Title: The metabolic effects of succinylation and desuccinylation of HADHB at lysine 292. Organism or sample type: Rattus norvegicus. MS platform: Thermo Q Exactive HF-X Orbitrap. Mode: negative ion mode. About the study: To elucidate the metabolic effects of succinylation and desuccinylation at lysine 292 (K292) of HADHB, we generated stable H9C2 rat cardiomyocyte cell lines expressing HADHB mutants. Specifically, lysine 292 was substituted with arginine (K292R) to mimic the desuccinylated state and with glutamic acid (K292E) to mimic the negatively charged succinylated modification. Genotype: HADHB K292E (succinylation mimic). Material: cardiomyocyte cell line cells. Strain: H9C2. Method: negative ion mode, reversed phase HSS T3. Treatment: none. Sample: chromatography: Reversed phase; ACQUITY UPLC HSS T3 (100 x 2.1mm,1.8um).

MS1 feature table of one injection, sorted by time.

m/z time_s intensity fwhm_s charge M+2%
110.975 328 8.3e5 11 - -
346.054 328 7.7e5 22 - -
233.140 328 4.9e5 5 - -
143.049 329 2.8e6 4 - -
209.118 329 2.2e6 9 - -
590.200 329 1.8e6 4 - -
602.313 329 8.3e5 14 - -
324.217 329 5.7e5 4 - -
421.180 329 4.9e5 5 - -
173.117 330 4.6e6 7 1 -
248.080 330 7.1e5 46 - -
600.326 330 6.6e5 11 - -
318.171 330 4.9e5 3 - -
263.129 331 4.8e6 4 1 -
167.106 331 7.2e5 7 - -
409.152 331 6.4e5 10 - -
219.139 331 6.0e5 4 - -
98.955 331 5.7e5 14 - -
359.165 331 4.4e6 6 1 -
165.091 331 2.1e6 4 - -
211.096 331 1.8e6 4 - -
352.226 331 1.4e6 3 - -
191.055 331 5.5e5 45 - -
393.043 331 4.9e5 10 - -
155.107 332 2.2e6 6 - -
489.213 332 7.7e5 6 - -
297.088 333 4.0e6 5 1 42
291.125 333 3.0e6 5 - -
125.023 333 2.5e6 7 - -
343.115 333 2.2e6 5 1 -
152.002 333 6.5e5 28 - -
588.189 333 5.3e5 3 - -
287.186 333 5.1e5 3 - -
166.050 334 6.0e6 9 1 -
345.047 334 2.5e6 12 - -
325.165 334 2.0e6 4 - -
207.065 334 1.9e6 5 - -
299.025 334 1.9e6 15 1 -
336.127 334 1.8e6 5 1 -
191.106 334 1.7e6 4 - -
199.112 334 1.6e6 5 - -
405.104 334 9.1e5 9 - -
257.176 334 6.7e5 13 - -
319.072 334 6.4e5 4 - -
308.198 334 1.9e6 4 1 -
265.110 334 1.6e6 13 - -
323.148 334 1.0e6 4 - -
301.165 334 9.0e5 8 - -
347.099 334 7.9e5 14 - -
309.156 334 7.0e5 3 - -
169.159 334 6.2e5 3 - -
279.232 334 5.5e5 20 - -
267.123 334 5.0e5 7 - -
327.218 335 3.1e6 8 - -
179.070 335 2.6e6 4 - -
206.117 335 1.1e6 3 - -
271.191 335 5.9e5 16 - -
236.970 336 1.9e6 65 - -
315.057 336 1.5e6 4 - -
351.034 336 1.3e6 4 - -
111.007 336 7.2e5 49 - -
687.538 336 6.6e5 6 - -
123.080 336 6.1e5 3 - -
234.976 337 4.3e6 64 - -
227.129 337 2.4e6 6 - -
155.001 337 2.2e6 80 - -
121.038 337 6.1e5 61 - -
209.107 337 5.8e5 3 - -
303.084 337 5.0e5 6 - -
271.154 337 4.9e5 24 - -
215.164 337 5.7e6 5 1 -
197.060 337 2.0e6 4 - -
225.060 337 1.5e6 7 - -
305.083 337 1.2e6 3 - -
525.298 337 9.0e5 7 - -
176.092 337 5.9e5 74 - -
358.205 337 4.9e5 5 - -
295.153 337 4.9e5 4 - -
231.103 338 2.3e6 5 - -
193.123 338 8.5e5 4 - -
115.003 338 7.3e5 76 - -
273.152 338 6.6e5 3 - -
327.181 338 5.9e5 5 - -
299.186 338 5.6e5 47 - -
112.051 339 4.5e6 343 - -
287.223 339 2.8e6 11 1 -
125.096 339 2.0e6 5 - -
373.044 339 1.6e6 11 - -
321.128 339 6.7e5 6 - -
119.038 339 6.7e5 6 - -
297.132 339 5.5e5 5 - -
237.148 339 5.6e6 5 1 -
314.161 339 2.9e6 4 1 -
221.118 339 1.8e6 5 - -
251.113 339 1.3e6 3 - -
427.030 339 9.7e5 11 - -
236.141 339 8.7e5 3 - -
235.097 339 6.2e5 8 - -
191.071 340 1.0e6 5 - -
279.124 340 5.8e5 10 - -
471.259 340 5.7e5 5 - -
198.931 340 5.1e5 17 - -
185.154 341 3.7e6 5 - -
348.276 341 8.4e5 8 - -
194.045 341 7.1e5 5 - -
186.121 341 5.7e5 10 - -
195.912 341 5.4e5 3 - -
197.909 341 4.9e5 3 - -
187.134 342 4.4e6 6 - -
232.134 342 2.4e6 4 - -
167.106 342 1.7e6 5 - -
387.195 342 8.9e5 6 - -
315.057 343 6.2e6 4 1 14
351.034 343 5.4e6 4 1 45
224.028 343 4.8e6 4 - -
225.025 343 2.8e6 5 - -
311.185 343 9.8e5 6 - -
280.168 343 8.3e5 11 - -
219.105 343 5.9e5 16 - -
121.038 343 5.2e5 10 - -
211.035 343 5.6e6 5 1 -
281.139 343 1.5e6 5 - -
401.301 343 1.4e6 4 - -
445.186 343 7.1e5 13 - -
225.043 343 5.3e5 4 - -
241.038 343 5.1e5 4 - -
177.092 344 5.4e6 5 - -
87.044 344 4.9e6 5 - -
207.139 344 3.0e6 5 - -
268.192 344 2.4e6 4 - -
161.059 344 1.9e6 5 - -
235.134 344 1.8e6 8 - -
180.102 344 1.8e6 4 - -
304.212 344 1.5e6 14 - -
146.036 344 1.5e6 5 - -
498.290 344 1.5e6 15 1 -
778.564 344 7.3e5 8 - -
201.024 344 6.9e5 57 - -
133.065 344 6.5e5 8 - -
285.170 345 1.3e6 5 - -
227.030 345 7.4e5 5 - -
765.553 345 7.2e5 11 - -
133.013 345 6.1e5 39 - -
265.144 346 5.3e6 7 1 -
315.180 346 4.9e6 6 1 -
153.091 346 4.3e6 5 1 -
269.121 346 1.6e6 5 - -
259.137 346 1.1e6 4 - -
193.086 346 4.8e6 5 1 -
179.107 346 2.5e6 5 - -
201.956 346 1.6e6 39 - -
286.201 346 1.3e6 5 - -
262.157 346 8.8e5 9 - -
175.076 346 7.5e5 5 - -
486.287 346 7.4e5 11 - -
226.180 346 7.3e5 12 - -
115.920 346 4.9e5 30 - -
227.129 347 4.0e6 8 1 -
189.113 347 1.2e6 4 - -
281.085 347 1.0e6 4 - -
496.269 347 9.4e5 22 - -
88.003 347 8.8e5 100 - -
209.108 347 8.8e5 7 - -
183.138 347 8.7e5 8 - -
583.379 347 5.7e5 17 - -
132.899 347 5.6e5 29 - -
212.910 347 5.2e5 18 - -
508.342 347 5.2e5 10 - -
207.088 347 4.9e5 4 - -
201.149 348 1.1e6 6 - -
163.039 349 1.2e6 5 - -
195.065 349 9.9e5 5 - -
286.238 349 8.5e5 4 - -
116.937 349 7.4e5 22 - -
119.038 349 6.9e5 5 - -
88.011 349 5.3e5 15 - -
301.120 349 2.7e6 20 - -
165.091 349 1.2e6 3 - -
84.008 349 9.5e5 23 - -
793.575 349 8.5e5 20 - -
516.271 349 8.3e5 5 - -
820.597 349 6.7e5 9 - -
776.574 349 6.7e5 5 - -
799.536 349 6.1e5 16 - -
325.201 349 4.9e5 5 - -
258.152 350 4.3e6 9 1 -
329.232 350 2.0e6 11 1 -
723.515 350 1.1e6 18 - -
135.894 350 1.0e6 10 - -
309.280 350 8.9e5 13 - -
546.282 350 7.4e5 24 - -
570.285 350 6.8e5 4 - -
843.592 350 6.1e5 15 - -
474.688 350 5.6e5 13 - -
688.546 350 5.5e5 20 - -
367.210 350 5.3e5 5 - -
788.536 350 5.0e5 5 - -
197.154 351 5.7e6 5 - -
207.102 351 2.9e6 5 - -
621.301 351 8.5e5 11 - -
619.285 351 8.1e5 35 - -
738.536 351 8.1e5 20 - -
720.495 351 6.3e5 18 - -
195.138 352 3.6e6 5 - -
255.160 352 1.9e6 5 - -
789.619 352 1.6e6 10 - -
764.538 352 1.9e6 15 - -
225.111 352 1.8e6 5 - -
845.608 352 1.5e6 15 - -
243.052 353 4.8e6 3 - -
263.131 353 4.3e6 14 - -
149.009 353 4.2e6 5 - -
165.040 353 4.1e6 5 - -
321.063 353 3.7e6 5 - -
276.159 353 3.6e6 4 - -
227.021 353 2.8e6 5 - -
479.123 353 2.8e6 4 - -
742.539 353 2.0e6 5 - -
774.545 353 1.6e6 6 - -
434.129 353 1.6e6 8 - -
129.038 353 1.4e6 5 - -
766.531 353 1.3e6 11 - -
217.087 354 5.0e6 5 - -
237.058 354 4.2e6 5 - -
763.592 354 3.3e6 19 - -
177.037 354 3.0e6 5 - -
225.005 354 2.1e6 5 - -
199.169 354 1.9e6 22 - -
687.545 354 1.6e6 16 - -
817.578 354 1.5e6 16 - -
243.036 354 1.4e6 4 - -
751.547 354 1.3e6 8 - -
219.139 354 1.3e6 5 - -
142.050 354 1.3e6 13 - -
156.990 355 3.9e6 4 - -
141.091 355 3.5e6 5 - -
525.305 355 1.7e6 17 - -
151.025 355 1.6e6 13 - -
283.191 355 1.1e6 7 - -
818.595 355 6.2e6 17 - -
219.102 355 3.9e6 5 - -
737.537 355 2.3e6 21 - -
118.926 356 3.1e6 77 - -
289.121 356 2.9e6 4 - -
792.570 356 2.9e6 14 - -
501.280 356 1.0e6 14 - -
229.086 357 2.6e6 4 - -
191.106 357 2.3e6 9 - -
516.271 357 1.5e6 5 - -
203.107 358 1.5e6 4 - -
311.186 358 6.6e6 4 1 -
91.516 358 6.2e6 4 - -
114.933 358 5.8e6 96 - -
102.829 358 5.7e6 5 - -
511.229 358 4.9e6 3 - -
861.594 358 4.8e6 3 - -
91.736 358 4.7e6 3 - -
529.242 358 4.6e6 4 1 -
205.901 358 4.3e6 3 - -
91.628 358 4.0e6 4 - -
103.076 358 2.8e6 5 - -
205.913 358 2.8e6 3 - -
99.925 358 2.6e6 40 - -
206.153 358 2.5e6 3 - -
446.275 358 2.3e6 3 - -
507.291 358 2.1e6 7 - -
191.019 358 1.9e6 11 - -
103.080 358 1.8e6 8 - -
325.201 359 6.7e6 4 - -
407.279 359 4.3e6 4 - -
223.133 359 3.5e6 7 - -
531.261 359 2.4e6 7 - -
250.145 359 1.4e6 5 - -
469.261 360 3.5e6 7 1 43
187.133 360 3.2e6 7 - -
501.337 360 3.0e6 6 - -
483.273 360 9.8e5 26 - -
133.065 361 4.6e6 3 - -
229.181 361 3.7e6 5 - -
395.201 361 1.9e6 10 - -
192.103 361 1.7e6 4 - -
392.120 361 1.6e6 10 - -
371.077 361 1.3e6 4 - -
94.924 361 1.3e6 8 - -
204.132 362 6.2e6 4 - -
265.165 362 3.6e6 4 - -
244.036 362 1.7e6 5 - -
311.210 362 1.7e6 4 - -
282.206 362 1.7e6 4 - -
253.092 362 1.4e6 12 - -
243.062 362 1.3e6 15 - -
229.144 363 2.9e6 7 - -
155.865 363 2.5e6 29 - -
647.311 363 2.4e6 6 - -
239.164 363 2.1e6 8 - -
225.111 363 2.1e6 5 - -
149.009 363 1.5e6 5 - -
193.086 363 1.4e6 9 - -
118.931 363 1.3e6 8 - -
173.081 363 1.2e6 12 - -
384.178 363 1.2e6 3 - -
103.039 364 1.2e6 27 - -
276.159 364 1.1e6 5 - -
265.144 364 4.7e6 5 - -
549.102 364 4.1e6 5 - -
287.223 364 3.9e6 8 - -
153.868 364 3.7e6 30 - -
116.971 364 1.9e6 24 - -
255.160 364 1.9e6 5 - -
516.271 364 1.2e6 16 - -
206.117 364 1.0e6 5 - -
350.108 364 9.8e5 12 - -
156.029 364 8.5e5 3 - -
203.129 365 2.0e6 4 - -
99.008 365 1.2e6 55 - -
229.214 365 1.2e6 25 - -
329.233 365 1.1e6 8 - -
125.096 365 8.4e5 9 - -
78.958 366 6.3e6 17 - -
117.018 366 4.2e6 9 - -
207.102 366 3.5e6 6 - -
194.118 366 2.1e6 5 - -
155.070 366 1.9e6 5 - -
481.163 366 1.7e6 5 - -
345.147 366 1.4e6 4 - -
172.105 366 9.3e5 17 - -
127.039 366 8.8e5 17 - -
225.007 366 8.5e5 7 - -
403.270 366 8.5e5 5 - -
185.154 366 8.1e5 17 - -
130.050 366 8.0e5 18 - -
269.120 367 1.9e6 4 - -
505.207 367 1.9e6 5 - -
199.804 367 1.2e6 17 - -
311.186 367 7.5e5 10 - -
434.131 367 7.4e5 8 - -
129.038 367 7.3e5 17 - -
88.003 367 7.2e5 17 - -
487.198 367 7.1e5 4 - -
295.154 367 6.5e5 14 - -
145.086 367 6.0e5 16 - -
377.012 367 3.7e6 11 - -
309.170 367 3.3e6 9 - -
201.149 367 2.2e6 6 - -
180.066 367 1.2e6 8 - -
764.599 367 1.1e6 8 - -
331.143 367 1.0e6 14 - -
201.957 367 7.5e5 14 - -
113.060 367 6.3e5 5 - -
761.499 367 5.8e5 6 - -
220.147 368 4.8e6 4 - -
329.153 368 3.3e6 4 - -
789.608 368 2.3e6 8 - -
571.287 368 1.5e6 35 - -
546.282 368 1.2e6 17 - -
301.120 368 1.2e6 12 - -
235.133 368 1.1e6 8 - -
173.117 368 8.7e5 20 - -
122.024 368 8.3e5 13 - -
133.013 368 6.5e5 5 - -
228.169 368 6.3e5 4 - -
159.938 368 6.3e5 14 - -
285.170 368 5.9e5 8 - -
234.976 369 1.4e6 15 - -
359.088 369 1.0e6 5 - -
375.178 369 8.8e5 3 - -
281.175 369 7.4e5 13 - -
313.202 369 6.2e5 9 - -
199.097 369 5.8e5 9 - -
116.937 369 5.1e5 10 - -
309.206 370 8.3e5 12 - -
185.081 370 6.9e5 16 - -
201.113 370 6.6e5 15 - -
196.894 370 5.2e5 4 - -
191.107 370 2.9e6 8 - -
283.110 370 1.5e6 11 - -
199.169 370 1.3e6 25 - -
323.149 370 1.1e6 3 - -
151.061 370 1.0e6 14 - -
285.116 370 9.5e5 17 - -
331.122 370 7.3e5 8 - -
158.081 370 6.8e5 13 - -
121.038 370 5.2e5 5 - -
212.137 370 5.1e5 4 - -
176.144 371 3.2e6 5 - -
400.229 371 1.9e6 5 - -
179.034 371 9.9e5 16 - -
745.502 371 8.5e5 15 - -
177.039 371 7.2e5 6 - -
144.065 371 6.6e5 8 - -
141.009 371 6.0e5 8 - -
522.331 371 5.0e5 5 - -
149.060 372 6.0e6 14 - -
269.176 372 1.4e6 20 - -
257.080 372 1.3e6 5 - -
542.288 372 8.7e5 15 - -
205.071 372 8.5e5 4 - -
796.547 372 7.1e5 10 - -
119.038 372 7.0e5 7 - -
75.008 372 5.5e5 7 - -
